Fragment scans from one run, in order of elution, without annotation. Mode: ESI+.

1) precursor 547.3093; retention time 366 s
strong (>30%): 532.304 492.309
medium (5-30%): 514.285 494.330 493.314 217.196

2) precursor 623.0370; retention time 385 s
strong (>30%): 623.032 540.007 477.989
medium (5-30%): 559.022 558.019 541.007 475.991 455.990 415.969 413.975 395.963 393.967 351.958 289.945
weak (<5%): 542.000 352.945 331.956

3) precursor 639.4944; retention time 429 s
strong (>30%): 375.241 357.232 339.220
medium (5-30%): 639.486 376.245 358.235 340.227 321.211
weak (<5%): 582.680 459.180 377.243 361.229 341.226

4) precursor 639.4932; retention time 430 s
strong (>30%): 375.241 357.231 339.221
medium (5-30%): 639.486 376.247 358.234 345.236 340.222 321.210
weak (<5%): 580.316 483.170 322.229 243.089

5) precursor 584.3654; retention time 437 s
strong (>30%): 579.353 562.351 561.349
medium (5-30%): 580.365 563.353 544.340 543.334 482.367 460.152 264.944

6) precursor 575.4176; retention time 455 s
strong (>30%): 575.414
medium (5-30%): 310.917 304.929 133.100
weak (<5%): 307.041

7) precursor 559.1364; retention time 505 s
strong (>30%): 559.131
weak (<5%): 299.056 223.064 184.887 80.951

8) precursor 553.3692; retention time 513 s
strong (>30%): 553.362
medium (5-30%): 551.629 550.628 371.103 346.779 280.900 216.921
weak (<5%): 223.061 201.083 123.043

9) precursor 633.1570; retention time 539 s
strong (>30%): 633.151
weak (<5%): 356.073 329.240 285.013 268.996 224.061 223.062 184.888

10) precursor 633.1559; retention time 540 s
strong (>30%): 633.150
weak (<5%): 631.463 598.886 361.024 359.067 358.063 357.066 356.068 355.073 301.064 287.015 285.008 282.048 281.052 266.997 252.887 225.044 223.063 73.048

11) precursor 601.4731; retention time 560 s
strong (>30%): 331.146 217.077 162.904 80.949

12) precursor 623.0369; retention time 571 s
strong (>30%): 623.031 558.017 540.007 477.990
medium (5-30%): 541.014 475.993 455.981 415.977 413.979 393.971 333.947 267.945
weak (<5%): 478.980 457.988 411.978 353.959 351.960 331.951 311.946 291.941 290.933

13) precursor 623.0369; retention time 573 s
strong (>30%): 623.033 540.007
medium (5-30%): 558.014 541.013 478.995 477.991 475.994 455.988 415.973 413.977 393.969 351.963 331.953
weak (<5%): 391.972 373.966 353.956 292.922 291.933 289.944 125.990

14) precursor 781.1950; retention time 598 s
strong (>30%): 781.187
medium (5-30%): 371.102 357.065 356.069 355.069
weak (<5%): 552.309 447.119 446.115 445.124 431.084 430.086 429.083 373.093 372.102 360.027 359.031 358.066 341.011 301.059 300.059 299.063 297.081 286.013 281.049 225.061 223.063 73.047

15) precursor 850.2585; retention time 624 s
strong (>30%): 371.102 356.069 355.070
medium (5-30%): 505.107 447.115 446.121 445.122 432.087 430.087 429.084 415.040 375.085 373.097 372.105 360.033 359.026 357.069 300.071 299.061 297.080 281.051 265.101 225.042 223.062 167.053 147.069 73.046
weak (<5%): 607.241 431.078 351.139 343.007 285.010 267.004 227.012

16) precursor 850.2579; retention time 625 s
strong (>30%): 429.091 371.101 356.070 355.070
medium (5-30%): 504.120 447.116 446.119 445.121 431.087 430.087 373.092 372.101 360.028 359.024 357.068 342.018 341.016 300.063 299.061 297.083 285.010 281.053 239.095 223.064 91.056 73.046
weak (<5%): 374.093 361.032 359.070 358.067 301.064 282.047 225.068 224.066 221.082 190.902

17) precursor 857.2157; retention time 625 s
strong (>30%): 857.204 855.203
medium (5-30%): 372.102 371.101 360.032 357.069 356.064 355.067
weak (<5%): 448.124 431.085 430.073 375.097 374.110 373.100 361.018 359.041 358.064 343.013 301.063 299.062 298.085 223.055 73.048

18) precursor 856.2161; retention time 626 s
strong (>30%): 856.208 357.066 355.069
medium (5-30%): 521.131 447.118 445.117 431.086 430.080 429.093 419.001 418.034 417.030 374.091 373.098 372.104 371.099 361.021 359.031 358.071 356.069 344.029 341.014 337.127 301.058 300.060 299.059 285.011 281.053 224.063 221.084 190.904 167.055
weak (<5%): 521.767 342.016 283.046 267.995

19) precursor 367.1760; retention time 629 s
strong (>30%): 365.158 332.332 295.150 279.162 179.101 163.147 123.042 121.099 97.101

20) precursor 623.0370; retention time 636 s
strong (>30%): 623.032 540.007
medium (5-30%): 559.014 558.019 541.008 477.987 475.997 455.983 415.967 413.975 393.968 373.961 351.960 310.994 307.115
weak (<5%): 478.993 331.950 237.109 223.061 181.083 179.066 64.976

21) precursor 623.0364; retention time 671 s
strong (>30%): 623.029 540.011
medium (5-30%): 558.014 478.994 477.992 476.984 475.989 455.983 393.973 327.154 291.129 233.044 216.921 158.962 132.984 124.044 80.948

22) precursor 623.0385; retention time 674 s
strong (>30%): 623.036 540.007 477.989
medium (5-30%): 621.295 585.523 558.012 476.000 455.993 415.968 413.975 393.966 391.972 379.214 269.935 249.109 237.110 235.135 216.923 195.100 191.025 175.959 158.965 148.982 90.975

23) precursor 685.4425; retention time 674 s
strong (>30%): 685.437

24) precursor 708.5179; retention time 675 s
strong (>30%): 663.454 608.392 607.391 551.330 495.265
medium (5-30%): 665.459 664.457 552.334 496.271
weak (<5%): 708.510 705.476 628.084 610.422 609.401 553.344 530.860 439.208 424.201 351.177 341.157 311.148 247.094 237.110 231.058 200.949 158.965 148.983

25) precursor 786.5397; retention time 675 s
strong (>30%): 663.457 607.392 124.087 122.096
medium (5-30%): 784.176 665.461 664.456 608.394 552.327 551.324 530.976 495.265 268.999 243.942 226.954 125.088 90.974
weak (<5%): 341.165 231.061

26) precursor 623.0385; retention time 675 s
strong (>30%): 623.033 540.008
medium (5-30%): 620.449 558.009 489.274 479.991 477.985 476.007 416.966 393.982 385.259 329.973 295.155 284.818 226.949 216.934 209.131 184.889 148.978 90.976

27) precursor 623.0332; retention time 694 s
strong (>30%): 623.029 352.895 226.950 216.924
medium (5-30%): 620.396 540.005 486.980 420.994 420.883 365.191 352.797 311.147 294.940 288.151 158.963

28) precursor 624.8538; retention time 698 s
strong (>30%): 622.028
medium (5-30%): 623.034 226.951
weak (<5%): 621.937 422.953 381.190 352.892 292.964 284.957 217.080 216.925 158.966

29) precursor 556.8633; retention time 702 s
strong (>30%): 555.285 352.901 226.951 216.923 197.078 158.960
medium (5-30%): 554.338 486.967 418.984 323.149 277.143 235.092 233.116 189.056 181.956 90.976

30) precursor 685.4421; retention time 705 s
strong (>30%): 685.436
medium (5-30%): 226.954 90.977
weak (<5%): 683.613 683.421 367.210 345.194 311.183 311.103 309.170 216.921 192.072 180.971 158.962 123.043

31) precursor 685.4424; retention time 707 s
strong (>30%): 685.434
medium (5-30%): 226.953
weak (<5%): 683.431 683.368 422.961 351.016 329.166 316.997 287.087 216.928 158.964 90.977

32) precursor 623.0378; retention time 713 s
strong (>30%): 623.030 226.950 216.921
medium (5-30%): 621.036 578.969 559.132 487.001 453.996 420.887 327.139 323.965 313.996 284.958 283.049 280.995 209.087 203.069

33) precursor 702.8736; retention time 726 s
strong (>30%): 362.926 226.951
medium (5-30%): 699.399 294.935 218.922 158.965 90.977
weak (<5%): 230.983 206.892

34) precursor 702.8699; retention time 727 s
strong (>30%): 226.951
medium (5-30%): 430.911 362.925 294.939 227.955 200.952 158.963 90.977
weak (<5%): 362.861 343.114 216.923 156.984

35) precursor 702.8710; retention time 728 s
strong (>30%): 226.951
medium (5-30%): 430.913 362.926 294.940 227.954 158.964 90.976
weak (<5%): 498.901

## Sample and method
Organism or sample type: Homo sapiens
MS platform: maXis
Preparation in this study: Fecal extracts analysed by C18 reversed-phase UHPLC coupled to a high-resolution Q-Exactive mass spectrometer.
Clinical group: ulcerative colitis
Material: feces
Title: IBD Severity Part 2 Human Samples
